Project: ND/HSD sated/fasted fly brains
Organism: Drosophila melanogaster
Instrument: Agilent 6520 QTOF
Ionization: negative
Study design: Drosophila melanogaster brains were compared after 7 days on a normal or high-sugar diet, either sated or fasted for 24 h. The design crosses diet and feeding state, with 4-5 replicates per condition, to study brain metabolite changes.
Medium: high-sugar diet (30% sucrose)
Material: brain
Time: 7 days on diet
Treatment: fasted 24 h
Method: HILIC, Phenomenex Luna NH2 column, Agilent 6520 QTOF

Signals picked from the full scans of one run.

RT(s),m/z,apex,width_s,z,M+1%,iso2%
1359,194.939,3.4e3,252,-,-,-
1364,441.041,1.1e4,13,-,-,-
1365,426.022,1.2e4,12,1,13,3
1365,440.038,2.5e3,13,-,-,-
1374,132.936,2.6e3,344,-,-,-
1375,517.036,2.5e3,22,-,-,-
1381,210.919,3.9e3,90,-,-,-
1383,270.880,2.6e3,6,-,-,-
1384,270.882,2.5e3,9,-,-,-
1384,577.819,2.0e3,68,-,-,-
1391,338.988,5.0e3,12,1,10,-
1391,345.009,3.1e3,14,-,-,-
1397,210.922,3.4e3,19,-,-,-
1404,457.832,2.0e3,42,-,-,-
1406,462.066,2.2e3,12,1,18,-
1406,259.921,2.1e3,51,-,-,-
1407,230.531,2.5e3,15,-,-,-
1417,270.881,3.0e3,40,-,-,-
1419,294.888,3.2e3,129,-,-,-
1424,210.919,4.1e3,40,-,-,-
1433,442.016,4.7e3,15,1,16,-
1440,259.923,2.1e3,37,-,-,-
1441,536.807,2.4e3,111,-,-,-
1445,270.882,2.5e3,17,-,-,-
1511,270.882,3.1e3,115,-,-,-
1528,234.918,4.0e3,12,-,-,-
1533,155.947,6.1e3,355,-,-,-
1539,192.904,2.4e3,81,-,-,-
1539,259.921,2.2e3,90,-,-,-
1543,210.920,3.7e3,162,-,-,-
1544,311.903,2.1e3,158,-,-,-
1548,638.783,2.6e3,327,-,-,-
1594,194.939,3.3e3,95,-,-,-
1595,430.834,2.5e3,342,-,-,-
1598,234.921,4.7e3,217,-,-,-
1599,552.818,2.9e3,306,-,-,-
1605,192.903,2.0e3,53,-,-,-
1622,172.958,8.4e4,414,-,-,-
1622,258.921,1.3e4,358,-,-,-
1622,173.958,9.0e3,375,-,-,-
1622,534.809,7.5e3,450,-,-,-
1622,456.832,6.9e3,441,-,-,-
1622,578.816,6.1e3,434,-,-,-
1622,594.776,2.5e3,367,-,-,-
1623,154.948,5.7e4,381,-,-,-
1623,336.899,4.2e4,376,1,25,-
1623,396.865,2.7e4,436,1,31,23
1623,136.937,1.4e4,385,-,-,-
1623,310.902,1.0e4,187,-,-,-
1623,414.874,7.0e3,406,-,-,-
1623,370.868,6.4e3,173,-,-,-
1623,476.840,6.3e3,443,-,-,-
1623,274.881,4.7e3,211,-,-,-
1623,519.849,3.1e3,319,-,-,-
1623,214.914,2.5e3,234,1,19,-
1623,656.792,2.5e3,388,-,-,-
1623,259.921,2.5e3,93,-,-,-
1624,232.925,2.6e4,382,-,-,-
1624,412.825,5.0e3,424,-,-,-
1624,156.946,5.0e3,91,-,-,-
1624,293.891,4.8e3,162,-,-,-
1624,233.925,4.7e3,381,-,-,-
1624,312.901,3.8e3,312,1,24,-
1624,257.925,3.5e3,293,-,-,-
1624,517.852,3.3e3,321,-,-,-
1625,395.868,6.7e3,427,-,-,-
1625,440.872,5.8e3,308,-,-,-
1626,225.011,6.8e3,17,-,-,-
1626,439.875,3.5e3,94,-,-,-
1626,577.819,3.0e3,300,-,-,-
1626,579.816,2.7e3,394,-,-,-
1627,292.892,2.3e4,258,-,-,-
1627,518.849,7.3e3,335,-,-,-
1627,318.888,3.3e3,116,-,-,-
1627,520.847,2.6e3,267,-,-,-
1627,580.814,2.2e3,323,-,-,-
1628,352.858,5.7e3,340,1,29,30
1628,311.903,3.0e3,42,-,-,-
1628,270.881,2.9e3,123,-,-,-
1628,380.906,2.5e3,267,-,-,-
1628,196.906,2.2e3,41,-,-,-
1628,354.956,2.1e3,72,-,-,-
1631,338.897,7.8e3,341,-,-,-
1631,294.889,4.2e3,210,-,-,-
1632,474.842,2.0e4,466,-,-,-
1632,314.026,6.1e3,8,2,44,-
1632,441.872,2.3e3,83,-,-,-
1632,415.874,2.2e3,249,-,-,-
1633,335.902,1.0e4,346,-,-,-
1633,500.839,4.0e3,297,-,-,-
1633,457.832,2.6e3,342,-,-,-
1633,186.974,2.1e3,55,-,-,-
1636,473.845,5.0e3,449,-,-,-
1643,923.732,2.9e3,11,3,126,-
1643,288.910,2.6e3,126,-,-,-
1646,695.464,2.1e3,10,1,38,-
1649,697.480,2.6e3,11,1,48,-
1649,853.434,2.3e3,11,1,54,-
1650,248.973,9.1e3,39,-,-,-
1651,255.233,3.6e3,29,-,-,-
1656,210.924,3.7e3,49,-,-,-
1658,283.265,2.1e3,14,-,-,-
1663,475.842,7.4e3,448,-,-,-
1663,536.807,2.9e3,338,-,-,-
1663,552.818,2.5e3,129,-,-,-
1666,458.830,2.1e3,392,-,-,-
1667,535.809,3.3e3,440,-,-,-
1673,210.926,3.3e3,36,-,-,-
1676,294.890,2.0e3,44,-,-,-
1684,723.480,2.3e3,119,2,79,-
1703,288.909,2.5e3,77,-,-,-
1719,274.881,2.3e3,98,-,-,-
1726,210.925,3.2e3,58,-,-,-
1726,156.946,2.6e3,91,-,-,-
1726,257.924,2.1e3,99,-,-,-
1729,312.907,2.0e3,14,1,32,-
1751,312.906,2.5e3,139,-,-,-
1754,435.084,2.0e3,12,-,-,-
1764,248.973,2.8e3,96,-,-,-
1768,270.881,2.1e3,163,-,-,-
1770,234.922,2.1e3,68,-,-,-
1852,248.973,3.4e3,273,-,-,-
1853,174.956,3.2e3,112,-,-,-
1870,210.924,2.9e3,12,-,-,-
1909,338.896,2.7e3,150,-,-,-
1912,210.925,2.3e3,32,-,-,-
1917,210.922,2.3e3,6,-,-,-
1940,210.923,2.2e3,19,-,-,-
1955,210.924,2.8e3,76,-,-,-
1968,176.045,2.2e3,331,-,-,-
1986,435.083,2.1e3,18,1,29,-
2037,210.925,2.3e3,17,-,-,-
2038,398.861,2.2e3,52,-,-,-
2045,176.044,2.2e3,61,-,-,-
2092,210.924,2.5e3,66,-,-,-
2121,248.972,3.3e3,57,-,-,-
2121,210.925,2.3e3,20,-,-,-
2146,173.957,2.9e3,95,-,-,-
2147,248.972,3.1e3,64,-,-,-
2149,210.924,2.7e3,30,-,-,-
